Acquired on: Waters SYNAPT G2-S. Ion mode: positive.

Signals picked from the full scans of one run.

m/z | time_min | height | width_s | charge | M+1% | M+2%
269.106 | 15.83 | 4.0e2 | 3 | - | - | -
236.054 | 15.84 | 3.8e2 | 6 | - | - | -
103.020 | 15.84 | 6.1e2 | 10 | - | - | -
136.010 | 15.86 | 5.5e2 | 4 | - | - | -
458.453 | 15.87 | 5.1e2 | 11 | - | - | -
688.161 | 15.88 | 4.0e2 | 2 | - | - | -
324.185 | 15.89 | 4.6e2 | 4 | - | - | -
249.066 | 15.89 | 4.2e2 | 2 | - | - | -
907.223 | 15.89 | 4.7e2 | 2 | - | - | -
236.056 | 15.89 | 4.7e2 | 1 | - | - | -
255.130 | 15.89 | 4.4e2 | 9 | - | - | -
907.212 | 15.90 | 6.1e2 | 3 | - | - | -
262.055 | 15.90 | 3.8e2 | 4 | - | - | -
212.091 | 15.90 | 4.8e2 | 3 | - | - | -
835.194 | 15.90 | 4.1e2 | 3 | - | - | -
251.028 | 15.90 | 4.3e2 | 8 | - | - | -
605.035 | 15.90 | 4.2e2 | 5 | - | - | -
236.059 | 15.92 | 3.6e2 | 1 | - | - | -
113.004 | 15.94 | 7.2e2 | 4 | - | - | -
236.055 | 15.94 | 4.9e2 | 1 | - | - | -
349.103 | 15.94 | 4.0e2 | 3 | - | - | -
688.174 | 15.94 | 5.9e2 | 3 | 1 | 29 | -
835.194 | 15.95 | 7.4e2 | 2 | - | - | -
874.222 | 15.95 | 3.7e2 | 2 | - | - | -
338.039 | 15.96 | 4.6e2 | 10 | - | - | -
605.037 | 15.96 | 3.7e2 | 3 | - | - | -
908.220 | 15.97 | 5.3e2 | 4 | - | - | -
305.293 | 15.97 | 3.9e2 | 5 | - | - | -
103.020 | 15.97 | 4.8e2 | 4 | - | - | -
334.328 | 15.97 | 4.0e2 | 1 | - | - | -
515.513 | 16.00 | 3.7e2 | 2 | - | - | -
907.225 | 16.01 | 6.5e2 | 2 | - | - | -
269.108 | 16.01 | 3.9e2 | 7 | - | - | -
324.184 | 16.01 | 3.7e2 | 9 | - | - | -
836.207 | 16.06 | 7.5e2 | 5 | - | - | -
875.229 | 16.07 | 5.9e2 | 4 | - | - | -
263.098 | 16.07 | 7.2e2 | 13 | - | - | -
837.196 | 16.07 | 4.1e2 | 5 | - | - | -
129.034 | 16.09 | 7.3e2 | 8 | - | - | -
800.210 | 16.09 | 4.5e2 | 13 | 1 | 76 | -
354.156 | 16.09 | 3.7e2 | 4 | - | - | -
337.085 | 16.09 | 5.1e2 | 5 | - | - | -
240.263 | 16.09 | 3.8e2 | 4 | - | - | -
355.058 | 16.10 | 4.3e2 | 4 | - | - | -
877.228 | 16.10 | 3.7e2 | 3 | - | - | -
687.174 | 16.10 | 8.4e2 | 2 | - | - | -
837.202 | 16.10 | 4.9e2 | 3 | - | - | -
801.214 | 16.11 | 4.2e2 | 6 | - | - | -
486.478 | 16.11 | 4.0e2 | 3 | - | - | -
249.070 | 16.11 | 4.0e2 | 3 | - | - | -
503.030 | 16.12 | 4.1e2 | 3 | - | - | -
230.097 | 16.12 | 3.8e2 | 3 | - | - | -
612.149 | 16.12 | 6.1e2 | 2 | - | - | -
550.602 | 16.12 | 5.9e2 | 5 | - | - | -
799.214 | 16.12 | 4.9e2 | 4 | 1 | 43 | -
763.184 | 16.13 | 8.3e2 | 5 | - | - | -
442.041 | 16.13 | 4.4e2 | 3 | - | - | -
178.055 | 16.13 | 3.8e2 | 1 | - | - | -
801.212 | 16.13 | 3.9e2 | 1 | - | - | -
981.242 | 16.15 | 6.5e2 | 2 | - | - | -
799.207 | 16.16 | 4.7e2 | 7 | - | - | -
361.080 | 16.16 | 4.9e2 | 5 | - | - | -
982.219 | 16.17 | 5.5e2 | 7 | - | - | -
355.055 | 16.17 | 3.7e2 | 5 | 1 | 34 | -
141.035 | 16.19 | 8.2e2 | 4 | - | - | -
249.068 | 16.19 | 4.7e2 | 5 | - | - | -
136.009 | 16.19 | 4.2e2 | 13 | - | - | -
982.244 | 16.20 | 4.6e2 | 4 | - | - | -
612.161 | 16.21 | 7.2e2 | 4 | - | - | -
391.038 | 16.21 | 4.3e2 | 9 | - | - | -
349.102 | 16.21 | 4.7e2 | 7 | - | - | -
1056.255 | 16.22 | 6.1e2 | 2 | - | - | -
104.999 | 16.22 | 5.3e2 | 19 | - | - | -
837.206 | 16.23 | 6.2e2 | 7 | - | - | -
230.099 | 16.23 | 5.8e2 | 8 | - | - | -
1021.250 | 16.23 | 4.9e2 | 5 | - | - | -
129.034 | 16.24 | 7.0e2 | 11 | - | - | -
877.218 | 16.24 | 4.4e2 | 8 | - | - | -
415.020 | 16.25 | 3.8e2 | 6 | - | - | -
551.609 | 16.29 | 5.9e2 | 4 | - | - | -
613.154 | 16.31 | 4.6e2 | 5 | - | - | -
1024.248 | 16.32 | 5.2e2 | 3 | - | - | -
514.517 | 16.33 | 6.9e2 | 9 | - | - | -
1025.249 | 16.34 | 4.1e2 | 2 | - | - | -
711.037 | 16.34 | 3.9e2 | 7 | - | - | -
71.049 | 16.35 | 5.6e2 | 2 | - | - | -
495.041 | 16.37 | 4.1e2 | 13 | - | - | -
1057.258 | 16.39 | 5.3e2 | 7 | - | - | -
93.000 | 16.40 | 4.9e2 | 10 | - | - | -
340.034 | 16.40 | 4.6e2 | 4 | - | - | -
515.516 | 16.40 | 4.0e2 | 4 | - | - | -
336.088 | 16.40 | 8.6e2 | 19 | - | - | -
836.209 | 16.40 | 8.3e2 | 7 | - | - | -
486.482 | 16.40 | 6.4e2 | 4 | - | - | -
1024.242 | 16.41 | 5.6e2 | 2 | - | - | -
355.056 | 16.41 | 5.0e2 | 4 | - | - | -
263.097 | 16.41 | 7.1e2 | 7 | - | - | -
1057.232 | 16.41 | 6.4e2 | 3 | - | - | -
537.143 | 16.42 | 4.4e2 | 19 | - | - | -
334.325 | 16.43 | 4.4e2 | 10 | - | - | -
